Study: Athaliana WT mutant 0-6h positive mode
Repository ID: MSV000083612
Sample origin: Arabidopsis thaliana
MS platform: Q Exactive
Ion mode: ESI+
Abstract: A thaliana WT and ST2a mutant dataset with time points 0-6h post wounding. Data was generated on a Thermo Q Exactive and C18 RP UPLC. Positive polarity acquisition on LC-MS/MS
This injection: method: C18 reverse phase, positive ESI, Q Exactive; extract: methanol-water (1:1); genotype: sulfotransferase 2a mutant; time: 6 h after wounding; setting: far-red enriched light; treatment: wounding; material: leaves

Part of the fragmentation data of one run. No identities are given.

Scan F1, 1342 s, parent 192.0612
68.943 = 11 | 68.953 = 7 | 68.983 = 20 | 82.014 = 16 | 86.993 = 34 |
100.025 = 46 | 105.004 = 40 | 110.009 = 10 | 118.035 = 10 | 123.965 = 8 |
128.019 = 100 | 146.030 = 18 | 151.035 = 16

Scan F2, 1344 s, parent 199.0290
60.987 = 7 | 63.003 = 7 | 74.097 = 7 | 78.998 = 57 | 97.008 = 76 |
106.992 = 65 | 125.003 = 100 | 130.008 = 6 | 148.018 = 5 | 158.003 = 51 |
176.013 = 19

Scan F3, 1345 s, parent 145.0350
60.987 = 33 | 62.930 = 6 | 78.998 = 18 | 97.008 = 8 | 104.009 = 8 |
121.966 = 6 | 122.019 = 100

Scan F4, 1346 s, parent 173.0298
60.987 = 17 | 78.998 = 10 | 80.993 = 20 | 90.904 = 18 | 97.008 = 5 |
99.004 = 44 | 104.009 = 12 | 122.019 = 100 | 131.930 = 7 | 132.004 = 28 |
149.940 = 6 | 150.014 = 89

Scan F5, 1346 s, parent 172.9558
60.987 = 15 | 78.998 = 9 | 80.993 = 22 | 90.904 = 27 | 97.008 = 4 |
99.004 = 37 | 104.009 = 15 | 122.019 = 100 | 131.930 = 9 | 132.004 = 29 |
149.940 = 10 | 150.014 = 89

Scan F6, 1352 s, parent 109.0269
72.938 = 25 | 77.999 = 100 | 87.005 = 95 | 90.948 = 7

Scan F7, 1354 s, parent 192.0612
68.943 = 8 | 68.983 = 16 | 82.014 = 10 | 86.993 = 26 | 100.025 = 41 |
105.004 = 31 | 110.009 = 9 | 118.035 = 11 | 123.964 = 6 | 128.019 = 100 |
146.030 = 15 | 151.035 = 12

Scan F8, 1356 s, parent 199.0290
60.987 = 6 | 63.003 = 7 | 74.097 = 14 | 78.998 = 53 | 97.008 = 79 |
106.992 = 59 | 125.003 = 100 | 130.008 = 5 | 158.003 = 45 | 176.013 = 18

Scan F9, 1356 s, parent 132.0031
56.965 = 7 | 60.987 = 13 | 61.011 = 9 | 78.998 = 15 | 80.993 = 6 |
88.005 = 14 | 88.023 = 8 | 89.003 = 7 | 97.008 = 34 | 99.004 = 71 |
115.964 = 5 | 122.019 = 100

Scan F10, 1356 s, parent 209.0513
56.965 = 6 | 84.960 = 100 | 85.963 = 12 | 102.971 = 13 | 103.983 = 12 |
121.994 = 49 | 125.986 = 6 | 140.004 = 18 | 143.997 = 9 | 145.009 = 50 |
163.020 = 22 | 168.025 = 7 | 174.985 = 5 | 203.938 = 8

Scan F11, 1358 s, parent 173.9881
71.930 = 43 | 72.938 = 29 | 84.960 = 14 | 89.940 = 30 | 97.008 = 27 |
99.004 = 83 | 107.951 = 23 | 122.019 = 100 | 123.023 = 65 | 125.961 = 22 |
130.966 = 53 | 132.004 = 14 | 133.007 = 15 | 133.970 = 15 | 148.977 = 88 |
150.014 = 51 | 150.972 = 17 | 151.017 = 75

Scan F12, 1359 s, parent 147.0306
60.987 = 15 | 64.928 = 5 | 78.998 = 12 | 97.008 = 13 | 122.019 = 5 |
123.964 = 5 | 124.015 = 100 | 142.025 = 7 | 147.031 = 7
